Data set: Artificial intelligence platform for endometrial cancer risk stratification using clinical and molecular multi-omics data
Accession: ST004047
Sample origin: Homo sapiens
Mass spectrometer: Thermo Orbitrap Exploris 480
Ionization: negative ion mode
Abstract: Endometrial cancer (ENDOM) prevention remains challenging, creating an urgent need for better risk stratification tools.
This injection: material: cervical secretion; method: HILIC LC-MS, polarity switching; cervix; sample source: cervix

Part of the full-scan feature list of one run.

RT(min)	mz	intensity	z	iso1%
6.44	332.940	7.1e5	-	-
6.44	188.056	6.5e5	-	-
6.44	350.929	5.7e5	-	-
6.44	526.878	2.7e5	-	-
6.44	156.973	2.7e5	-	-
6.45	117.026	2.0e6	-	-
6.45	117.025	1.8e6	-	-
6.45	231.099	1.7e6	1	13
6.45	273.002	1.3e6	1	9
6.45	341.109	1.0e6	-	-
6.45	310.958	9.3e5	1	10
6.45	117.029	5.4e5	-	-
6.45	73.032	3.9e5	-	-
6.45	139.001	3.2e5	-	-
6.45	619.172	2.7e5	-	-
6.45	448.906	2.2e5	-	-
6.46	127.051	8.0e5	-	-
6.46	211.084	4.6e5	-	-
6.47	103.040	1.6e6	1	6
6.47	301.044	3.3e5	-	-
6.49	221.067	8.0e5	1	11
6.49	339.000	6.8e5	-	-
6.49	376.956	5.7e5	-	-
6.49	965.942	2.7e5	-	-
6.50	329.087	2.4e6	1	13
6.50	183.018	1.9e6	-	-
6.50	316.126	1.1e6	1	16
6.50	243.039	6.5e5	-	-
6.50	246.013	3.5e5	-	-
6.51	88.040	1.7e6	-	-
6.51	129.019	1.2e6	-	-
6.51	647.215	7.2e5	1	30
6.51	280.995	4.8e5	-	-
6.53	193.035	1.7e6	1	8
6.53	288.060	1.4e6	1	9
6.53	103.004	1.3e6	-	-
6.53	114.020	5.6e5	-	-
6.53	189.088	3.8e5	-	-
6.53	101.072	2.3e5	-	-
6.53	606.189	2.3e5	-	-
6.54	127.051	3.0e6	1	6
6.54	313.113	1.0e6	-	-
6.54	272.086	6.7e5	-	-
6.54	306.999	5.8e5	-	-
6.54	130.051	4.6e5	-	-
6.54	146.059	2.5e5	-	-
6.55	75.009	1.2e6	-	-
6.55	113.036	6.7e5	-	-
6.55	315.071	4.8e5	-	-
6.56	338.087	5.9e5	1	11
6.56	113.024	4.5e5	-	-
6.56	109.041	3.9e5	-	-
6.57	131.046	2.4e6	1	4
6.57	217.119	5.9e5	1	11
6.57	322.113	3.7e5	-	-
6.59	267.072	3.1e5	-	-
6.59	168.078	2.8e5	-	-
6.59	308.187	2.2e5	-	-
6.60	247.034	6.0e5	-	-
6.60	297.061	4.8e5	-	-
6.61	93.046	6.4e5	-	-
6.61	110.072	4.0e5	-	-
6.61	283.130	3.6e5	-	-
6.61	328.185	3.4e5	1	17
6.61	137.036	3.4e5	-	-
6.61	359.157	3.0e5	-	-
6.61	155.059	2.5e5	-	-
6.61	310.174	2.3e5	-	-
6.61	134.895	2.3e5	-	-
6.62	258.182	1.8e6	1	13
6.62	192.018	4.6e5	-	-
6.63	201.099	2.2e5	-	-
6.64	281.087	5.6e5	-	-
6.64	115.004	4.3e5	-	-
6.64	231.060	4.2e5	-	-
6.64	197.033	2.7e5	-	-
6.64	278.929	2.5e5	-	-
6.65	331.114	2.6e5	-	-
6.66	133.014	3.2e6	1	5
6.66	413.130	9.1e5	1	18
6.66	239.040	5.4e5	-	-
6.66	230.039	4.9e5	-	-
6.66	189.013	3.1e5	-	-
6.67	266.005	1.4e6	-	-
6.67	184.002	9.2e5	-	-
6.67	126.905	5.1e5	-	-
6.67	167.044	5.1e5	-	-
6.67	375.019	4.6e5	-	-
6.67	262.955	2.7e5	-	-
6.69	359.045	2.7e6	1	12
6.69	337.063	1.5e6	-	-
6.69	194.906	1.5e6	-	-
6.69	315.081	1.4e6	-	-
6.69	118.051	9.6e5	-	-
6.69	247.094	9.2e5	-	-
6.69	176.044	6.7e5	-	-
6.69	158.939	5.1e5	-	-
6.69	138.971	4.4e5	-	-
6.69	282.029	4.2e5	-	-
6.69	208.020	3.8e5	-	-
6.69	117.929	3.7e5	-	-
6.70	172.958	2.9e6	-	-
6.70	154.947	1.3e6	-	-
6.70	404.105	1.2e6	-	-
6.70	441.048	1.0e6	-	-
6.70	196.994	9.6e5	-	-
6.70	150.042	9.4e5	-	-
6.70	100.040	8.0e5	-	-
6.70	232.925	6.7e5	-	-
6.70	348.008	6.3e5	-	-
6.70	78.919	6.1e5	-	-
6.70	430.011	5.7e5	-	-
6.70	182.032	5.6e5	-	-
6.70	115.921	5.1e5	-	-
6.70	781.983	5.1e5	-	-
6.70	496.178	5.1e5	-	-
6.70	80.917	4.4e5	-	-
6.70	214.049	3.7e5	-	-
6.70	446.152	3.5e5	-	-
6.71	134.047	2.9e6	-	-
6.71	186.038	9.1e5	-	-
6.71	290.023	7.6e5	-	-
6.71	512.014	6.9e5	-	-
6.71	355.995	5.1e5	-	-
6.71	241.012	4.4e5	-	-
6.71	723.996	4.2e5	-	-
6.71	594.017	4.0e5	-	-
6.71	875.024	3.9e5	-	-
6.71	711.018	3.7e5	-	-
6.71	863.986	3.3e5	-	-
6.71	85.004	3.0e5	-	-
6.71	797.959	2.3e5	-	-
6.72	228.049	2.0e6	-	-
6.72	403.000	1.6e6	1	15
6.72	602.005	1.4e6	-	-
6.72	536.033	1.3e6	-	-
6.72	263.013	1.2e6	-	-
6.72	227.065	9.0e5	-	-
6.72	523.051	8.4e5	-	-
6.72	320.997	7.7e5	-	-
6.72	454.030	7.3e5	-	-
6.72	687.057	7.1e5	-	-
6.72	372.026	6.5e5	-	-
6.72	618.036	6.3e5	-	-
6.72	605.054	6.0e5	-	-
6.72	520.001	5.9e5	-	-
6.72	806.001	5.4e5	-	-
6.72	437.998	4.4e5	-	-
6.72	769.060	4.3e5	-	-
6.72	676.021	3.9e5	-	-
6.72	793.021	3.5e5	-	-
6.72	524.995	3.2e5	-	-
6.72	871.974	2.9e5	-	-
6.72	426.961	2.9e5	-	-
6.72	340.050	2.8e5	-	-
6.72	858.468	2.6e5	-	-
6.72	870.451	2.5e5	-	-
6.72	273.992	2.4e5	-	-
6.72	486.006	2.2e5	-	-
6.73	660.046	2.6e6	1	24
6.73	766.011	2.2e6	1	26
6.73	684.007	1.9e6	1	21
6.73	848.013	1.6e6	1	21
6.73	244.167	1.3e6	-	-
6.73	742.049	1.3e6	-	-
6.73	930.016	1.1e6	-	-
6.73	836.976	8.3e5	-	-
6.73	723.484	6.4e5	-	-
6.73	1035.980	6.3e5	-	-
6.73	383.120	5.3e5	-	-
6.73	699.981	5.2e5	-	-
6.73	470.152	4.9e5	-	-
6.73	899.470	4.7e5	-	-
6.73	1012.020	4.5e5	-	-
6.73	953.977	4.4e5	-	-
6.73	805.487	4.3e5	-	-
6.73	326.170	3.7e5	-	-
6.73	789.972	3.6e5	-	-
6.73	410.131	2.8e5	-	-
6.73	860.943	2.6e5	-	-
6.73	200.054	2.6e5	-	-
6.73	568.010	2.5e5	-	-
6.74	141.024	2.5e6	-	-
6.74	141.009	2.5e6	-	-
6.74	373.010	1.9e6	-	-
6.74	171.027	1.3e6	-	-
6.74	97.029	1.2e6	-	-
6.74	649.010	1.1e6	-	-
6.74	754.973	1.1e6	-	-
6.74	182.022	6.7e5	-	-
6.74	682.482	5.9e5	-	-
6.74	141.005	5.9e5	-	-
6.74	258.047	5.1e5	-	-
6.74	503.196	4.1e5	-	-
6.74	817.468	3.6e5	-	-
6.74	140.993	3.2e5	-	-
6.74	731.012	3.1e5	-	-
6.74	776.468	2.9e5	-	-
6.74	99.020	2.7e5	-	-
6.74	272.173	2.4e5	-	-
